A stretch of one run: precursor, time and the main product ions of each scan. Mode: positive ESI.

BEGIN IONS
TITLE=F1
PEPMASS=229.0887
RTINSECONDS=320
229.087 100
151.038 43
105.036 23
163.939 15
227.123 9
114.971 9
127.109 9
163.079 8
216.063 8
105.070 8
151.110 8
184.128 8
125.097 8
136.129 8
153.046 8
215.031 8
219.117 8
117.098 7
128.951 7
140.061 7
141.065 7
145.933 7
END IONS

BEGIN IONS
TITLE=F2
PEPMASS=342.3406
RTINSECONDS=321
105.034 100
149.059 70
340.114 50
163.075 43
265.019 33
283.023 33
164.082 31
106.038 28
267.013 27
150.989 26
227.133 25
168.996 24
271.132 22
107.042 19
113.965 19
202.071 19
285.029 19
320.051 19
121.068 18
132.974 18
257.069 18
191.894 17
END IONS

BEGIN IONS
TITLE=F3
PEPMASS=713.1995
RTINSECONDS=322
399.075 100
417.088 40
400.079 21
418.103 18
149.060 17
160.991 17
105.033 16
267.048 15
179.002 14
337.102 13
371.074 13
197.010 12
390.117 10
418.075 9
330.120 9
411.247 9
428.651 9
661.398 9
553.208 8
697.432 8
218.097 8
398.002 8
END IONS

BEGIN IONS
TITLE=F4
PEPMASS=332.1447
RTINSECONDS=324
149.061 100
105.034 16
150.064 12
106.036 2
123.118 1
151.067 1
END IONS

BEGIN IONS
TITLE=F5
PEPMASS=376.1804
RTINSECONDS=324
149.060 100
105.033 31
106.033 10
150.063 10
337.104 9
373.311 7
243.210 7
305.135 7
205.162 6
359.148 6
169.123 6
234.085 6
371.278 6
142.982 5
149.183 5
202.152 5
254.249 5
161.049 5
168.106 5
176.113 5
255.236 5
259.107 5
END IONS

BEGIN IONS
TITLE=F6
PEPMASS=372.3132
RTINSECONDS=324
372.310 100
149.059 26
313.238 17
105.032 15
275.177 12
329.171 10
264.239 9
277.242 9
109.109 9
151.108 9
229.054 9
217.144 8
85.025 8
307.222 8
314.240 8
125.093 7
268.266 7
179.142 6
370.256 5
END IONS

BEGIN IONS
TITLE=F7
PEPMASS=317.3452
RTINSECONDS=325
149.060 100
105.033 25
150.063 15
298.309 5
95.089 4
149.093 4
151.059 4
183.080 4
273.149 4
139.114 4
254.103 4
281.249 4
300.140 4
315.233 4
207.097 3
308.191 3
315.185 3
158.006 3
290.133 3
170.097 3
106.034 3
121.101 3
END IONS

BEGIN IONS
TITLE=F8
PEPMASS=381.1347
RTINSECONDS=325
381.131 100
291.193 16
379.259 9
379.208 8
323.162 8
291.133 7
111.078 6
211.012 6
168.916 6
335.199 6
235.761 6
245.142 6
164.066 6
196.064 6
360.655 6
365.232 5
102.012 5
121.064 5
139.109 5
149.132 5
213.965 5
227.129 5
END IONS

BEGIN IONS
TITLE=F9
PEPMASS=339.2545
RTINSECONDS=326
337.104 100
113.965 8
247.121 7
303.194 7
337.233 6
218.018 5
270.131 5
281.158 5
169.090 4
180.026 4
320.265 4
141.956 4
168.031 4
176.908 4
212.085 4
233.052 4
279.192 4
141.110 4
202.067 4
316.087 4
123.995 4
133.063 4
END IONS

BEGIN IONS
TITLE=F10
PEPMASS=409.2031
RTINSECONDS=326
409.197 100
372.232 5
364.173 5
371.197 5
136.089 4
357.163 4
406.832 4
143.084 4
190.961 4
244.138 4
349.168 4
209.151 4
357.280 4
370.160 4
175.120 4
323.128 4
362.182 4
97.974 3
233.964 3
237.149 3
247.104 3
267.192 3
END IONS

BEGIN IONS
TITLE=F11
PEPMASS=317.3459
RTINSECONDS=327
149.060 100
105.033 23
150.062 15
246.230 12
131.083 10
151.109 10
127.110 10
281.251 9
149.035 8
196.078 8
206.117 8
95.090 7
157.025 7
106.041 7
156.142 7
159.970 7
211.102 7
221.224 7
222.945 7
299.225 7
315.282 7
149.132 7
END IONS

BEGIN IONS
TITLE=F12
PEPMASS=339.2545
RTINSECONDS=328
337.105 100
159.970 7
337.237 7
293.199 7
149.098 6
119.083 5
254.107 5
275.279 5
337.212 5
182.035 4
210.092 4
212.084 4
244.072 4
221.130 4
127.004 4
213.100 4
230.099 4
253.116 4
277.176 4
312.201 4
317.176 4
141.963 4
END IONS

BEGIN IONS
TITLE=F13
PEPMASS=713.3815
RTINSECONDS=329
713.371 100
111.045 15
711.424 14
274.182 12
135.103 11
155.099 11
198.121 11
711.363 11
135.119 10
309.191 9
384.233 9
441.214 9
307.187 9
101.062 8
159.117 8
569.274 8
658.605 8
692.370 8
189.131 8
219.173 8
222.002 8
575.338 8
END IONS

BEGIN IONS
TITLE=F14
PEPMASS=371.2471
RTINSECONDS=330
171.103 100
268.266 62
127.113 55
337.228 51
311.141 40
91.065 33
230.896 32
355.212 32
105.072 31
135.080 29
369.226 28
117.063 27
151.096 27
189.113 27
274.145 27
125.101 26
172.094 26
227.130 26
228.131 26
285.173 24
288.095 24
329.150 24
END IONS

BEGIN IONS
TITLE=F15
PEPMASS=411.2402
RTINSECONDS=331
411.236 100
190.122 11
289.176 8
125.095 8
223.168 8
285.116 8
336.272 8
257.113 7
263.161 7
375.266 7
388.066 7
393.269 7
130.001 7
138.023 7
222.936 7
383.186 7
408.286 5
END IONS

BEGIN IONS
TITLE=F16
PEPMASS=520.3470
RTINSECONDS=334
184.073 100
337.268 17
185.080 16
124.999 13
163.074 8
239.093 7
301.209 7
151.037 7
185.133 7
205.766 7
217.115 7
251.146 7
280.196 7
342.804 7
508.515 7
514.518 7
124.119 7
209.155 7
217.154 7
265.016 7
322.179 7
451.484 7
END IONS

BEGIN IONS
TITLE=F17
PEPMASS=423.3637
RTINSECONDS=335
320.296 100
321.297 35
421.246 10
190.051 7
164.106 6
295.222 6
320.351 6
331.263 6
400.275 6
168.109 6
181.123 6
369.231 6
199.169 6
263.187 6
278.190 6
366.105 6
95.087 5
126.091 5
133.929 5
141.067 5
155.108 5
205.159 5
END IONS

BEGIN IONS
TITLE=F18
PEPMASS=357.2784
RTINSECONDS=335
191.106 100
129.066 19
163.076 13
161.095 11
135.082 11
281.161 9
321.239 7
153.067 7
105.034 6
130.048 6
173.097 6
211.096 6
192.103 6
275.203 6
278.150 6
253.119 6
255.065 6
279.195 6
341.179 6
101.072 5
165.134 5
285.147 5
END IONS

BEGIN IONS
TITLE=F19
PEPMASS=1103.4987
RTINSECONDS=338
1103.484 100
1100.454 7
169.097 5
461.197 5
1099.532 5
250.116 5
988.288 5
150.132 5
272.158 4
147.083 4
458.988 4
891.119 4
359.150 4
447.231 4
643.776 4
142.936 4
225.046 4
483.255 4
497.377 4
569.839 4
573.194 4
611.291 4
END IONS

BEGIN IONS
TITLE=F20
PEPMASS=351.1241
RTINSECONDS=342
351.121 100
155.014 13
309.152 11
161.987 10
217.188 10
215.179 9
333.028 8
159.966 8
173.155 8
266.081 8
286.117 8
307.239 8
309.180 8
311.179 8
319.810 8
328.227 8
105.068 7
161.057 7
189.084 7
264.201 7
283.159 7
313.252 7
END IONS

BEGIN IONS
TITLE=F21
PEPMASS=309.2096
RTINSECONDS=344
193.121 100
194.125 20
291.196 12
123.043 10
265.223 9
129.071 8
137.102 8
113.065 7
180.117 7
193.163 6
279.152 6
294.218 6
95.048 6
247.208 6
273.187 6
169.074 6
171.117 6
211.136 6
252.199 6
299.118 6
99.079 6
116.962 6
END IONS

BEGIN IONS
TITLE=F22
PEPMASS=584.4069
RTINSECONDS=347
145.050 100
163.060 92
325.113 41
307.097 33
164.064 22
326.111 18
97.030 15
272.085 15
405.319 14
289.089 14
239.140 12
327.244 11
183.128 11
579.236 11
199.116 10
243.126 10
333.852 10
445.706 10
575.925 10
582.329 10
124.083 9
177.113 9
END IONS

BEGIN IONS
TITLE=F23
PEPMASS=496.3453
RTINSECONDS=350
496.340 100
184.071 27
104.107 26
478.327 16
124.998 13
246.963 7
207.138 7
147.032 7
481.382 7
153.015 6
419.216 6
99.043 6
429.018 6
131.066 6
153.089 6
201.067 6
425.344 6
479.247 6
493.272 6
134.944 5
370.248 5
493.313 4
END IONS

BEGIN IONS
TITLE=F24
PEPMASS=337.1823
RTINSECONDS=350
319.078 100
123.080 79
187.151 70
215.107 70
335.228 67
245.198 64
302.197 64
252.076 61
322.286 61
186.941 58
279.238 58
309.201 58
321.212 58
337.183 42
END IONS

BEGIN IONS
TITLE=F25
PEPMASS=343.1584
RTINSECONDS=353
163.076 100
105.033 44
341.237 17
164.078 9
138.089 8
129.060 6
115.059 6
143.110 6
324.252 5
327.266 5
106.035 5
241.053 5
161.001 4
251.193 4
298.919 4
308.233 4
341.354 3
END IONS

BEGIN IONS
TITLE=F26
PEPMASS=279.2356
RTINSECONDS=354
279.232 100
95.085 35
123.118 25
209.154 24
151.147 21
137.132 20
109.102 19
261.225 16
223.170 15
195.139 14
135.116 13
93.069 13
149.133 12
177.125 12
237.182 12
105.032 10
91.056 9
159.119 9
269.135 9
277.214 9
141.090 9
138.136 9
END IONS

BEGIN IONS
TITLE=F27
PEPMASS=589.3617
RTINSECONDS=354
589.360 100
227.133 19
420.157 12
253.141 11
213.114 10
267.198 10
279.122 10
444.301 10
127.035 10
221.135 10
239.088 10
305.162 10
153.089 9
399.237 9
553.297 9
105.036 8
127.100 8
163.054 8
165.060 8
314.037 8
470.219 8
569.355 8
END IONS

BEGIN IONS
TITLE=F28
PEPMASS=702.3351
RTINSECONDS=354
365.137 100
163.075 31
343.153 19
105.034 8
164.078 6
344.154 3
106.035 2
360.182 2
361.807 2
298.167 1
124.998 1
177.109 1
681.376 1
249.136 1
509.300 1
601.392 1
390.706 1
534.832 1
580.328 1
127.114 1
406.179 1
424.283 1
END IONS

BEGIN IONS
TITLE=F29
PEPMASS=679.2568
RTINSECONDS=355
337.105 100
365.137 51
366.136 23
338.112 22
163.071 13
213.088 10
405.258 10
386.278 10
163.114 9
243.144 9
265.168 9
456.779 9
105.034 8
187.151 8
207.180 8
225.162 8
642.812 8
676.382 8
177.106 8
234.076 8
489.344 8
123.042 8
END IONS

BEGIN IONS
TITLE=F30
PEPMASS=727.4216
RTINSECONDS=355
385.265 100
386.270 29
560.320 12
146.096 10
540.262 10
201.129 9
493.072 9
284.985 9
723.381 9
383.123 8
538.355 8
227.123 8
275.173 8
279.122 8
520.075 8
609.366 8
724.413 8
142.087 7
289.084 7
305.093 7
403.930 7
453.954 7
END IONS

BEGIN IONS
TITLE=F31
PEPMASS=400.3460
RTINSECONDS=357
400.342 100
337.129 9
317.195 9
127.037 8
188.115 8
319.134 8
329.203 8
309.159 8
391.174 8
119.088 7
128.021 7
239.242 7
342.286 7
363.206 7
389.198 7
296.299 7
341.263 7
283.277 5
355.142 5
398.290 5
END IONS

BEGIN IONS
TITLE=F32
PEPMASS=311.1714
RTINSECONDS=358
135.045 100
161.097 36
162.103 13
117.071 9
118.076 8
146.069 8
277.216 6
211.102 6
91.054 5
298.146 5
259.244 5
107.086 5
107.047 5
125.062 5
187.924 5
257.991 5
185.135 4
238.999 4
279.235 4
136.110 4
180.141 4
211.171 4
END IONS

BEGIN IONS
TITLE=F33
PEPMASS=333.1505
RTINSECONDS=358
333.147 100
149.060 17
253.216 11
105.038 6
312.329 5
127.111 3
250.950 3
313.329 3
299.191 3
119.085 2
125.095 2
230.936 2
286.188 2
287.228 2
304.909 2
169.157 2
255.230 2
331.147 2
331.207 2
106.038 2
234.216 2
279.235 2
END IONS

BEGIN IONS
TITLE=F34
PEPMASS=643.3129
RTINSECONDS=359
333.147 100
334.148 33
109.101 20
253.214 18
624.432 12
223.132 11
337.103 11
284.170 9
623.430 9
134.988 9
243.070 9
335.153 9
419.285 9
625.421 9
257.154 8
293.227 8
311.164 8
329.168 8
457.345 8
523.340 8
563.407 8
161.099 8
END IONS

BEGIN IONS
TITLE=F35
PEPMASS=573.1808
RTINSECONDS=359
573.172 100
190.097 5
163.153 3
202.160 3
431.207 3
522.808 3
155.100 3
183.850 3
220.007 3
233.189 3
363.155 3
143.108 3
148.022 3
227.128 3
257.133 3
539.345 3
571.007 3
571.365 3
194.090 3
263.139 3
517.965 3
539.505 3
END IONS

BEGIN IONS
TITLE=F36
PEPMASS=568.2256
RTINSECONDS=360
149.060 100
341.101 81
193.085 59
105.034 23
342.104 17
194.094 16
107.084 15
150.066 12
485.811 11
151.061 10
455.345 9
327.212 9
460.279 9
119.090 9
171.117 8
195.138 8
296.131 8
526.264 8
106.034 8
145.051 8
326.120 8
210.118 8
END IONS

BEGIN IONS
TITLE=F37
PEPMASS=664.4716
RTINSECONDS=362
664.463 100
365.137 43
367.140 19
647.439 14
383.143 11
265.165 10
466.880 10
133.086 9
366.139 9
427.311 8
121.104 8
177.104 7
240.110 7
289.169 7
439.198 7
535.315 7
261.066 7
335.168 7
105.030 7
135.113 7
233.188 7
289.091 7
END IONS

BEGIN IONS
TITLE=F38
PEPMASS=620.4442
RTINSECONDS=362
620.441 100
603.408 37
277.216 26
133.086 17
604.409 17
365.142 12
491.269 12
163.107 11
341.190 11
366.139 11
111.044 10
165.086 10
265.165 10
577.329 10
430.287 10
255.233 9
446.723 9
493.320 9
118.074 9
128.961 9
226.151 9
351.155 9
END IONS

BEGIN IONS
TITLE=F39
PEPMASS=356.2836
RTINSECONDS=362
163.075 100
105.033 30
227.127 21
271.112 7
106.040 6
335.172 5
167.108 5
332.302 5
354.265 5
311.292 5
261.220 4
228.138 4
END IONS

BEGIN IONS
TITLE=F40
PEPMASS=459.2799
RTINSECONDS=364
191.106 100
135.079 29
323.164 20
192.113 15
163.074 12
105.033 12
309.208 10
414.072 8
145.066 7
324.172 7
334.006 7
134.974 6
173.096 6
252.005 6
235.132 6
101.104 5
236.152 5
386.208 5
142.091 5
228.182 5
253.148 5
351.207 5
END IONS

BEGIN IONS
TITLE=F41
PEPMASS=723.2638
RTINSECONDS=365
381.110 100
382.110 28
383.110 19
365.127 7
685.330 5
358.009 5
361.724 5
105.034 5
362.129 4
193.124 4
498.744 4
680.727 4
721.334 4
221.123 4
223.111 4
400.238 4
531.366 4
686.169 4
291.153 4
409.346 4
483.342 4
199.079 4
END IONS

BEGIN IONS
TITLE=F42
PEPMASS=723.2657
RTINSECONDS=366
381.111 100
382.113 28
383.107 10
177.112 4
163.074 3
384.117 3
365.130 3
398.248 3
157.100 3
366.169 3
188.098 2
198.959 2
477.203 2
315.165 2
463.304 2
712.742 2
115.059 2
273.014 2
377.235 2
263.106 2
383.305 2
415.222 2
END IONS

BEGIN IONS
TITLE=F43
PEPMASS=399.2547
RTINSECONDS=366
199.074 100
299.161 74
163.076 31
105.034 19
221.114 16
221.144 13
277.136 11
147.117 10
151.010 10
296.333 9
150.993 9
243.101 9
320.201 9
164.078 8
118.064 8
166.078 8
170.107 8
300.165 8
391.190 8
124.999 7
END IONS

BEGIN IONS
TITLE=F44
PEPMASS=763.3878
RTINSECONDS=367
421.233 100
422.235 16
365.136 14
366.138 7
419.181 5
146.980 4
435.091 4
321.141 3
221.053 3
420.179 3
241.144 3
480.937 3
257.075 2
423.236 2
504.037 2
726.437 2
419.251 2
303.972 2
507.264 2
155.103 2
176.982 2
437.082 2
END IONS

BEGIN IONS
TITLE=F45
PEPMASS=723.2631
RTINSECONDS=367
381.110 100
382.114 27
383.111 13
365.130 7
381.195 5
351.154 4
277.175 4
437.243 4
462.264 4
145.074 4
213.111 4
105.033 3
210.109 3
246.186 3
253.011 3
424.340 3
707.422 3
185.054 3
317.219 3
501.785 3
415.232 3
135.080 3
END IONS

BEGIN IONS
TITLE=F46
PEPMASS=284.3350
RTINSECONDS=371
237.219 100
231.207 74
151.116 66
239.249 57
218.094 53
169.092 49
215.203 49
209.185 45
100.087 43
268.260 43
166.132 42
180.149 42
199.206 42
90.111 40
177.167 40
282.303 40
112.118 38
232.094 38
183.029 36
219.214 36
251.205 36
267.226 34
END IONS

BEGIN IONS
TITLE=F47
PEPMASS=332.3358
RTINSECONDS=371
332.332 100
149.062 21
137.133 10
105.034 6
298.246 6
133.102 6
149.023 6
239.236 6
263.206 6
91.053 5
106.038 5
123.115 5
194.167 5
177.159 5
199.071 5
280.199 5
290.194 5
END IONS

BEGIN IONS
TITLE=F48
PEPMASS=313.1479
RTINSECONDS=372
149.024 100
91.055 43
149.059 25
92.057 12
150.025 11
105.033 10
161.092 10
205.085 9
207.089 7
165.132 7
179.144 6
279.232 6
253.157 6
149.135 6
177.090 6
177.165 6
245.221 6
135.039 6
152.116 6
221.224 6
224.069 6
253.185 6
END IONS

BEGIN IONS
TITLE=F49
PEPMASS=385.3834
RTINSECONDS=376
324.327 100
385.379 45
195.141 8
97.104 8
383.139 8
123.115 7
135.045 7
157.140 7
163.076 7
316.123 7
361.237 7
160.976 7
283.926 7
307.682 7
351.225 7
111.047 6
181.161 6
206.143 6
325.329 6
313.222 6
188.127 6
326.331 6
END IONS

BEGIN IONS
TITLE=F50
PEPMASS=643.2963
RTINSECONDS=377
365.136 100
366.140 42
367.110 34
301.142 19
124.079 11
583.377 10
288.179 9
383.419 9
459.294 9
199.127 9
602.660 9
149.018 9
227.123 9
328.854 9
365.224 9
410.312 9
429.380 9
198.017 8
457.277 8
475.741 8
613.342 8
227.208 8
END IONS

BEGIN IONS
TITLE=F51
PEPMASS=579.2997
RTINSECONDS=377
301.141 100
302.145 16
577.339 10
576.389 9
577.379 8
182.083 7
238.145 6
575.886 6
190.116 6
255.226 6
371.178 6
189.103 6
283.159 6
309.145 6
311.116 6
221.138 5
279.160 5
445.240 5
175.991 5
365.143 5
127.004 5
177.125 5
END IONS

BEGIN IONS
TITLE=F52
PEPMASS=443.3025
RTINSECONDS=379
443.298 100
188.134 6
121.066 6
125.018 6
192.153 6
387.115 6
405.246 6
251.127 5
123.082 5
144.954 5
111.011 5
251.004 5
289.237 5
316.187 5
317.209 5
115.054 5
258.992 5
365.862 5
426.280 5
209.154 5
210.032 5
363.246 5
END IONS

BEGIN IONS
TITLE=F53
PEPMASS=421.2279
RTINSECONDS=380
341.266 100
342.269 23
227.201 23
127.998 9
313.206 8
419.274 8
189.163 8
137.135 8
277.030 8
341.307 8
419.174 8
334.226 7
112.086 7
133.102 7
196.020 7
264.126 7
385.294 7
359.289 7
382.416 7
392.083 6
END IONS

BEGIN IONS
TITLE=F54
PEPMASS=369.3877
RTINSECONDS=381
369.383 100
324.328 14
345.205 12
109.104 5
161.987 5
191.102 5
114.092 5
326.346 4
327.202 4
275.204 4
325.327 3
END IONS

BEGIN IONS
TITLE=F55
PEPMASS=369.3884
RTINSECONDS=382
369.383 100
324.329 27
351.151 10
331.223 7
321.173 6
319.696 6
105.070 5
327.203 5
350.168 5
157.095 5
165.134 4
173.058 4
195.069 4
325.326 4
345.208 3
END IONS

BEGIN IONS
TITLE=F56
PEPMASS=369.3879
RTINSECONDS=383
369.384 100
324.327 16
367.131 9
230.126 8
98.968 7
165.068 7
227.126 6
235.114 5
138.938 5
223.126 5
308.104 5
326.342 5
354.269 5
355.115 5
325.327 4
END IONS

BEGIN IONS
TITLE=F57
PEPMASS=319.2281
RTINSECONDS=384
285.240 100
189.054 77
211.206 71
286.238 71
190.056 58
170.032 56
100.087 50
125.062 50
213.079 50
248.901 44
266.263 44
195.177 42
279.232 42
163.146 40
265.255 40
99.008 38
135.115 38
207.063 37
213.184 37
217.194 37
250.979 37
247.238 35
END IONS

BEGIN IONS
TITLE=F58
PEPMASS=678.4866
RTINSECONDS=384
678.477 100
365.132 26
661.450 21
379.148 12
635.391 12
366.145 9
131.075 8
604.238 8
657.442 8
237.158 8
201.163 7
226.160 7
326.270 7
656.372 7
132.102 7
133.086 7
155.100 7
417.252 7
426.152 7
623.334 7
173.047 6
252.193 6
END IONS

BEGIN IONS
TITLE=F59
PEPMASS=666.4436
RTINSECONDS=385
666.435 100
184.074 67
124.999 30
663.464 13
151.110 13
185.074 13
355.124 12
191.996 11
495.853 10
632.866 10
133.091 9
212.065 9
660.448 9
568.686 8
648.369 8
177.115 8
316.190 8
431.228 8
664.446 8
131.073 8
315.201 8
351.184 8
END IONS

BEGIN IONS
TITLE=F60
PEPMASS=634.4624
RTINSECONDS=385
617.425 100
337.233 67
618.439 67
321.247 43
221.139 41
337.112 40
319.099 32
135.027 31
484.309 31
133.083 30
624.427 30
177.109 27
255.163 27
317.248 27
323.146 27
361.161 27
365.189 27
487.258 27
631.384 27
121.066 26
185.130 26
245.105 26
END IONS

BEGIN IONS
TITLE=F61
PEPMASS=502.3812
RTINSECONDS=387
407.338 100
485.348 85
359.205 59
424.361 53
502.375 53
486.347 28
425.362 27
408.337 21
271.147 17
291.233 17
121.067 16
133.085 15
209.117 13
177.111 12
235.130 12
199.124 11
146.062 10
487.349 10
107.085 10
247.207 10
333.260 10
135.118 9
END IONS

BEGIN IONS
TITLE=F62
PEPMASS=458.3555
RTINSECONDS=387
315.181 100
441.324 61
133.086 26
442.326 17
165.092 14
228.137 11
273.152 10
291.231 9
97.065 8
122.063 8
188.099 8
245.220 8
443.331 8
177.110 8
189.136 8
285.167 8
155.138 7
150.098 7
167.102 7
316.180 7
199.023 7
319.195 7
END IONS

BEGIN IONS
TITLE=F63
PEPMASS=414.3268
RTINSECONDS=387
271.154 100
272.157 15
397.292 14
188.128 11
163.109 10
165.089 9
183.093 9
121.066 9
398.294 9
353.296 8
395.302 7
227.201 7
127.147 7
163.077 7
333.155 7
103.064 6
142.936 6
177.114 6
219.085 6
255.150 6
379.199 6
395.152 6
END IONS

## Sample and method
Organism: Homo sapiens
Acquired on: maXis
Study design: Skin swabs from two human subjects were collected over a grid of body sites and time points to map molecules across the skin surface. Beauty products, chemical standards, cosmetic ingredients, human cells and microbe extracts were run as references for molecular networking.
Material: skin swab
Title: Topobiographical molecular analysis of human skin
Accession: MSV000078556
